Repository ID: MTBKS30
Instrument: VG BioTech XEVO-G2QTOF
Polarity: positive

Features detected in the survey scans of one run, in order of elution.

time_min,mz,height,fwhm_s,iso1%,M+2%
11.32,626.653,1.3e2,8,-,-
11.33,181.127,2.2e2,7,-,-
11.33,628.196,1.9e2,3,-,-
11.33,231.095,1.8e2,7,-,-
11.33,103.955,1.7e2,18,-,-
11.33,424.307,1.6e2,3,-,-
11.34,254.154,3.8e2,12,-,-
11.34,187.125,2.0e2,13,-,-
11.34,151.096,1.8e2,9,-,-
11.34,102.092,1.4e2,18,-,-
11.35,354.407,4.1e2,16,-,-
11.35,233.078,4.0e2,8,-,-
11.35,365.172,2.9e2,3,-,-
11.35,649.128,2.4e2,3,-,-
11.35,565.147,2.2e2,12,-,-
11.35,399.196,2.1e2,8,-,-
11.35,413.165,1.8e2,5,-,-
11.35,479.308,1.7e2,3,-,-
11.35,566.149,1.5e2,9,-,-
11.35,184.987,1.5e2,13,-,-
11.35,331.148,1.3e2,7,-,-
11.36,349.177,4.8e2,16,-,-
11.36,565.155,3.1e2,3,-,-
11.36,236.964,3.0e2,9,-,-
11.36,423.301,2.8e2,6,-,-
11.36,363.154,2.6e2,8,-,-
11.36,279.229,2.4e2,9,-,-
11.36,111.022,2.3e2,8,-,-
11.36,379.154,1.9e2,3,-,-
11.36,184.138,1.8e2,8,-,-
11.36,459.304,1.7e2,12,-,-
11.36,347.181,1.5e2,12,-,-
11.37,128.107,4.9e2,29,-,-
11.37,235.177,4.2e2,5,-,-
11.37,351.195,3.9e2,4,-,-
11.37,236.958,2.8e2,4,-,-
11.37,225.168,2.8e2,9,-,-
11.37,202.183,2.4e2,12,-,-
11.37,591.389,1.3e2,6,-,-
11.37,368.194,1.3e2,10,-,-
11.37,246.117,1.3e2,12,-,-
11.38,128.105,3.8e2,9,-,-
11.38,240.156,3.3e2,8,-,-
11.38,355.414,1.5e2,7,-,-
11.39,275.123,1.6e2,8,-,-
11.41,623.293,5.3e2,6,-,-
11.45,631.123,2.0e2,8,-,-
11.45,693.220,1.4e2,6,-,-
11.46,275.130,2.2e2,7,-,-
11.46,158.114,1.7e2,2,-,-
11.46,112.089,1.7e2,10,-,-
11.48,182.192,2.2e2,17,-,-
11.48,381.168,1.9e2,6,-,-
11.49,351.185,2.0e2,6,-,-
11.49,413.174,1.7e2,10,-,-
11.49,111.090,1.5e2,2,-,-
11.50,525.218,5.2e2,12,-,-
11.50,646.230,1.4e2,8,-,-
11.50,507.205,1.4e2,27,-,-
11.52,279.158,5.3e2,6,-,-
11.52,409.277,3.7e2,5,-,-
11.52,167.034,2.9e2,6,-,-
11.52,321.134,2.6e2,7,-,-
11.52,1029.668,1.6e2,9,-,-
11.53,431.246,4.9e2,6,-,-
11.53,985.638,4.5e2,8,-,-
11.53,501.839,3.0e2,8,-,-
11.53,986.654,2.4e2,9,-,-
11.53,626.662,1.3e2,6,-,-
11.55,832.634,4.6e2,8,-,-
11.55,788.606,4.5e2,9,-,-
11.55,876.659,3.2e2,5,-,-
11.55,468.274,3.2e2,11,75,-
11.55,744.592,3.2e2,11,-,-
11.55,338.345,2.8e2,8,-,-
11.55,479.819,2.7e2,13,61,-
11.55,811.556,2.2e2,7,-,-
11.55,534.309,2.0e2,6,-,-
11.55,415.186,1.8e2,8,-,-
11.55,899.568,1.7e2,8,-,-
11.58,700.570,3.2e2,6,70,-
11.58,811.529,2.6e2,8,64,-
11.58,491.287,2.6e2,14,-,-
11.58,363.163,1.7e2,14,-,-
11.58,856.559,1.4e2,6,-,-
11.60,585.453,5.4e2,4,-,-
11.60,347.176,1.9e2,10,-,-
11.60,768.511,1.7e2,7,-,-
11.62,719.372,4.1e2,7,-,-
11.62,723.472,3.2e2,7,-,-
11.62,657.543,1.8e2,6,-,-
11.62,347.189,1.5e2,10,-,-
11.62,158.154,1.3e2,9,-,-
11.64,854.586,2.9e2,12,-,-
11.64,524.455,2.9e2,6,-,-
11.64,679.355,2.8e2,6,58,-
11.64,503.346,1.9e2,7,-,-
11.65,490.796,3.7e2,5,-,-
11.65,365.162,2.8e2,12,-,-
11.65,112.018,1.8e2,12,-,-
11.67,722.475,2.4e2,6,-,-
11.70,365.171,3.6e2,18,-,-
11.70,236.142,2.7e2,7,-,-
11.70,112.087,2.7e2,4,-,-
11.70,275.125,2.1e2,12,-,-
11.71,351.193,4.7e2,16,-,-
11.71,130.161,4.4e2,21,-,-
11.71,251.184,2.7e2,15,-,-
11.71,565.149,2.5e2,6,-,-
11.71,409.172,1.6e2,8,-,-
11.71,942.602,1.4e2,8,-,-
11.71,635.442,1.3e2,8,-,-
11.71,353.197,1.3e2,9,-,-
11.72,399.196,3.7e2,4,-,-
11.72,701.410,2.9e2,4,-,-
11.72,170.095,2.6e2,12,-,-
11.72,397.171,2.3e2,6,-,-
11.72,231.099,2.2e2,11,-,-
11.72,413.159,1.8e2,15,-,-
11.72,656.517,1.7e2,7,-,-
11.72,368.196,1.6e2,2,-,-
11.72,385.204,1.5e2,4,-,-
11.72,509.234,1.5e2,8,-,-
11.72,189.957,1.5e2,6,-,-
11.73,254.154,3.6e2,15,-,-
11.73,391.288,3.4e2,3,-,-
11.73,526.232,2.7e2,4,-,-
11.73,351.172,2.1e2,6,-,-
11.73,102.091,2.0e2,13,-,-
11.73,985.626,1.6e2,6,-,-
11.73,612.512,1.4e2,4,-,-
11.74,122.925,3.3e2,7,-,-
11.74,941.636,3.3e2,3,67,-
11.74,425.156,2.8e2,9,-,-
11.74,182.186,2.2e2,14,-,-
11.74,369.204,1.9e2,6,-,-
11.74,429.255,1.6e2,8,-,-
11.74,100.074,1.4e2,3,-,-
11.74,589.412,4.4e2,2,-,-
11.74,124.088,3.8e2,13,-,-
11.74,353.210,3.7e2,14,-,-
11.74,502.355,2.4e2,3,-,-
11.74,942.621,1.9e2,3,-,-
11.74,102.073,1.7e2,7,-,-
11.74,744.578,1.6e2,4,-,-
11.75,130.159,5.0e2,17,-,-
11.75,381.164,4.5e2,2,-,-
11.75,457.335,1.9e2,4,-,-
11.75,383.187,1.8e2,5,-,-
11.75,566.152,1.6e2,2,-,-
11.75,459.269,1.5e2,6,-,-
11.75,336.201,1.4e2,8,-,-
11.76,207.158,3.7e2,4,-,-
11.76,279.095,2.1e2,4,-,-
11.76,145.983,1.6e2,9,-,-
11.77,277.104,2.3e2,11,-,-
11.77,153.131,1.9e2,3,-,-
11.77,246.119,1.6e2,7,-,-
11.77,149.028,1.6e2,5,-,-
11.77,86.079,1.4e2,10,-,-
11.78,363.149,2.9e2,5,-,-
11.78,527.228,1.9e2,4,-,-
11.78,638.406,1.6e2,6,-,-
11.79,677.455,2.9e2,5,-,-
11.79,247.112,1.3e2,6,-,-
11.79,638.416,2.1e2,10,-,-
11.79,507.223,1.4e2,3,-,-
11.80,509.327,1.5e2,4,-,-
11.81,365.162,3.2e2,6,-,-
11.81,231.103,2.9e2,15,-,-
11.81,349.191,2.1e2,9,-,-
11.81,809.527,1.9e2,8,-,-
11.81,187.125,1.8e2,10,-,-
11.81,287.125,1.4e2,6,-,-
11.84,128.105,3.0e2,7,-,-
11.84,331.149,2.3e2,10,-,-
11.84,363.167,2.0e2,7,-,-
11.84,202.180,1.8e2,9,-,-
11.84,645.247,1.3e2,7,-,-
11.85,787.452,5.3e2,5,-,-
11.85,769.379,1.7e2,5,-,-
11.85,326.377,1.5e2,8,-,-
11.85,377.133,1.3e2,7,-,-
11.86,707.376,3.5e2,7,-,-
11.86,613.488,3.3e2,5,-,-
11.86,748.416,2.5e2,5,-,-
11.86,415.182,1.3e2,7,-,-
11.88,792.564,3.9e2,5,-,-
11.88,233.082,3.8e2,17,-,-
11.88,441.260,2.1e2,3,-,-
11.88,816.502,1.7e2,5,-,-
11.88,853.579,1.5e2,4,-,-
11.88,797.165,1.4e2,6,-,-
11.89,383.187,1.8e2,5,-,-
11.90,365.176,3.6e2,9,-,-
11.90,234.963,2.5e2,10,-,-
11.90,184.984,2.1e2,19,-,-
11.91,525.224,4.5e2,3,-,-
11.91,228.191,2.3e2,7,-,-
11.91,142.098,1.5e2,21,-,-
11.91,247.114,1.4e2,7,-,-
11.91,799.152,1.4e2,5,-,-
11.92,236.146,2.0e2,3,-,-
11.92,236.967,1.9e2,5,-,-
11.93,707.391,1.9e2,8,-,-
11.93,507.217,1.7e2,10,-,-
11.93,1014.673,1.7e2,7,-,-
11.93,379.159,1.4e2,8,-,-
11.95,526.320,3.8e2,10,47,-
11.95,548.334,3.2e2,7,-,-
11.95,970.671,2.5e2,6,-,-
11.95,111.019,2.4e2,6,-,-
11.98,482.297,3.8e2,5,41,-
11.98,515.854,2.2e2,6,-,-
11.98,904.690,2.0e2,8,-,-
11.98,839.595,1.7e2,4,-,-
11.98,235.176,1.6e2,6,-,-
11.99,860.668,3.2e2,6,-,-
11.99,493.839,2.8e2,6,-,-
11.99,353.198,2.2e2,6,-,-
12.00,189.962,2.3e2,11,-,-
12.00,685.574,1.3e2,4,-,-
12.00,750.504,3.7e2,5,-,-
12.00,794.564,3.0e2,7,-,-
12.00,128.108,3.0e2,10,-,-
12.00,365.162,2.3e2,7,-,-
12.00,526.828,2.2e2,7,81,-
12.00,347.188,2.1e2,5,-,-
12.01,816.638,3.6e2,2,-,-
12.01,275.131,3.0e2,2,-,-
12.01,235.179,2.4e2,16,-,-
12.01,365.171,2.2e2,7,-,-
12.01,231.100,2.0e2,8,-,-
12.01,363.147,1.5e2,8,-,-
12.02,838.580,5.4e2,4,-,-
12.02,349.183,3.3e2,3,-,-
12.02,525.233,3.2e2,2,-,-
12.02,728.599,3.1e2,2,-,-
12.02,182.191,2.3e2,2,-,-
12.02,240.162,2.1e2,10,-,-
12.02,971.634,1.7e2,4,-,-
12.02,339.349,1.5e2,4,-,-
12.02,772.605,1.5e2,8,-,-
12.02,413.178,1.3e2,3,-,-
12.03,750.526,4.9e2,7,60,-
12.03,367.184,3.9e2,7,-,-
12.03,526.817,2.7e2,9,-,-
12.03,242.287,2.4e2,11,-,-
12.03,795.565,1.9e2,6,-,-
12.03,839.572,1.8e2,8,-,-
12.03,347.180,1.7e2,6,-,-
12.03,494.349,1.3e2,7,-,-
12.03,184.133,1.3e2,5,-,-
12.04,573.410,5.2e2,4,-,-
12.04,111.022,3.0e2,3,-,-
12.04,970.655,2.8e2,3,-,-
12.04,640.542,2.2e2,6,-,-
12.04,391.284,2.0e2,4,-,-
12.04,721.489,1.8e2,7,-,-
12.04,191.957,1.7e2,2,-,-
12.04,663.468,1.7e2,3,-,-
12.04,189.053,1.4e2,4,-,-
12.05,187.125,2.2e2,7,-,-
12.05,381.169,2.1e2,3,-,-
12.05,927.638,1.9e2,5,-,-
12.05,236.149,1.8e2,3,-,-
12.05,1013.681,1.7e2,3,-,-
12.05,772.627,1.5e2,2,-,-
12.05,633.441,1.3e2,4,-,-
12.05,816.659,2.0e2,10,-,-
12.05,809.534,1.6e2,11,-,-
12.05,335.209,1.4e2,3,-,-
12.05,1013.654,1.4e2,4,-,-
12.06,240.157,2.8e2,9,-,-
12.06,573.436,2.1e2,3,-,-
12.06,277.100,2.1e2,2,-,-
12.06,399.182,1.8e2,10,-,-
12.06,158.153,1.6e2,6,-,-
12.07,441.334,4.6e2,8,-,-
12.07,275.125,2.7e2,15,-,-
12.07,596.514,2.6e2,4,-,-
12.07,882.607,2.5e2,6,-,-
12.07,191.960,2.1e2,10,-,-
12.07,565.147,1.7e2,10,-,-
12.07,103.956,1.4e2,4,-,-
12.07,381.164,1.4e2,5,-,-
12.07,111.092,1.4e2,5,-,-
12.07,608.298,1.3e2,8,-,-
12.08,234.967,4.1e2,10,-,-
12.08,838.568,3.1e2,5,-,-
12.08,684.563,3.0e2,9,-,-
12.08,122.923,2.1e2,5,-,-
12.08,663.475,2.1e2,4,-,-
12.08,507.206,1.8e2,8,-,-
12.08,574.419,1.8e2,6,-,-
12.08,729.585,1.4e2,8,-,-
12.08,970.636,1.3e2,6,-,-
12.09,367.190,4.4e2,18,-,-
12.09,233.078,3.1e2,15,-,-
12.09,128.104,2.2e2,5,-,-
12.09,504.805,1.9e2,5,-,-
12.09,552.480,1.3e2,7,-,-
12.11,124.086,5.2e2,15,-,-
12.11,284.329,2.5e2,8,-,-
12.11,170.095,2.3e2,8,-,-
12.11,765.511,1.9e2,8,-,-
12.11,619.439,1.5e2,8,-,-
12.11,677.458,1.4e2,6,-,-
12.12,207.159,3.4e2,13,-,-
12.12,351.194,2.9e2,5,-,-
12.12,331.153,2.2e2,4,-,-
12.12,383.181,2.0e2,13,-,-
12.12,136.024,1.4e2,6,-,-
12.14,351.188,3.7e2,7,-,-
12.14,837.591,2.1e2,2,-,-
12.14,526.315,2.0e2,4,-,-
12.14,129.066,1.4e2,12,-,-
12.15,171.151,4.3e2,4,-,-
12.15,111.020,3.8e2,6,-,-
12.15,381.174,2.2e2,10,-,-
12.16,242.286,2.7e2,9,-,-
12.17,429.237,2.1e2,3,-,-
12.17,383.193,1.3e2,6,-,-
12.17,231.100,4.0e2,20,-,-
12.17,235.184,2.4e2,19,-,-
12.17,367.202,2.0e2,5,-,-
12.17,509.232,1.8e2,5,-,-
12.17,467.332,1.5e2,5,-,-
12.17,397.166,1.3e2,3,-,-
12.18,427.387,3.3e2,5,-,-
12.18,136.021,1.8e2,3,-,-
12.18,235.134,1.4e2,4,-,-
12.19,142.098,1.5e2,8,-,-
12.20,289.148,3.0e2,5,-,-
12.21,381.160,2.3e2,5,-,-
12.21,363.157,2.2e2,7,-,-
12.22,236.963,4.9e2,9,-,-
12.22,171.149,4.6e2,22,-,-
12.22,365.166,3.8e2,9,-,-
12.22,182.188,2.5e2,9,-,-
12.22,103.132,1.9e2,4,-,-
12.22,365.182,1.7e2,3,-,-
12.22,409.180,1.4e2,8,-,-
12.23,102.075,1.9e2,8,-,-
12.23,815.501,1.6e2,8,-,-
12.23,347.180,1.6e2,6,-,-
12.25,391.283,2.3e2,5,-,-
12.25,355.408,2.2e2,4,-,-
12.25,110.521,1.5e2,12,-,-
12.25,235.181,1.4e2,4,-,-
12.25,809.546,1.4e2,5,-,-
12.25,183.986,1.4e2,8,-,-
12.26,525.223,4.5e2,15,-,-
12.26,141.957,3.8e2,9,-,-
12.27,354.409,5.3e2,8,-,-
12.27,347.173,1.3e2,6,-,-
12.28,255.160,1.4e2,2,-,-
12.29,182.192,1.8e2,5,-,-
12.29,565.148,1.6e2,3,-,-
12.29,526.226,1.4e2,7,-,-
12.30,184.987,2.9e2,13,-,-
12.30,254.156,2.7e2,7,-,-
12.30,731.145,1.4e2,4,-,-
12.30,853.561,1.3e2,6,-,-
12.31,351.191,5.4e2,4,-,-
12.31,233.075,2.8e2,5,-,-
12.31,335.209,1.8e2,8,-,-
12.32,236.143,3.1e2,8,-,-
12.32,246.119,1.7e2,4,-,-
12.32,365.178,1.7e2,6,-,-
12.32,677.458,1.4e2,4,-,-
12.33,240.159,3.1e2,6,-,-
12.34,337.216,1.8e2,10,-,-
12.34,279.095,1.8e2,9,-,-
12.35,351.196,3.3e2,12,-,-
12.35,275.124,2.7e2,7,-,-
12.35,254.153,2.6e2,5,-,-
12.35,367.178,1.9e2,5,-,-
12.35,247.115,1.6e2,7,-,-
12.35,124.089,3.4e2,6,-,-
12.35,251.186,3.3e2,16,-,-
12.35,189.961,2.2e2,5,-,-
12.35,326.379,1.4e2,5,-,-
12.35,143.126,1.3e2,4,-,-
12.39,347.180,2.3e2,4,-,-
12.39,338.337,2.1e2,7,-,-
12.39,232.809,1.6e2,8,-,-
12.39,225.167,1.5e2,17,-,-
12.39,207.158,3.5e2,7,-,-
12.40,335.206,3.4e2,5,-,-
12.40,112.087,3.1e2,11,-,-
12.40,429.246,2.7e2,9,-,-
12.40,207.166,1.7e2,6,-,-
12.40,86.080,1.5e2,12,-,-
12.40,273.169,1.4e2,7,-,-
12.40,139.913,1.3e2,3,-,-
12.41,349.179,5.4e2,6,-,-
12.41,367.184,3.4e2,12,32,-
12.41,149.024,2.1e2,17,-,-
12.42,349.193,1.6e2,3,-,-
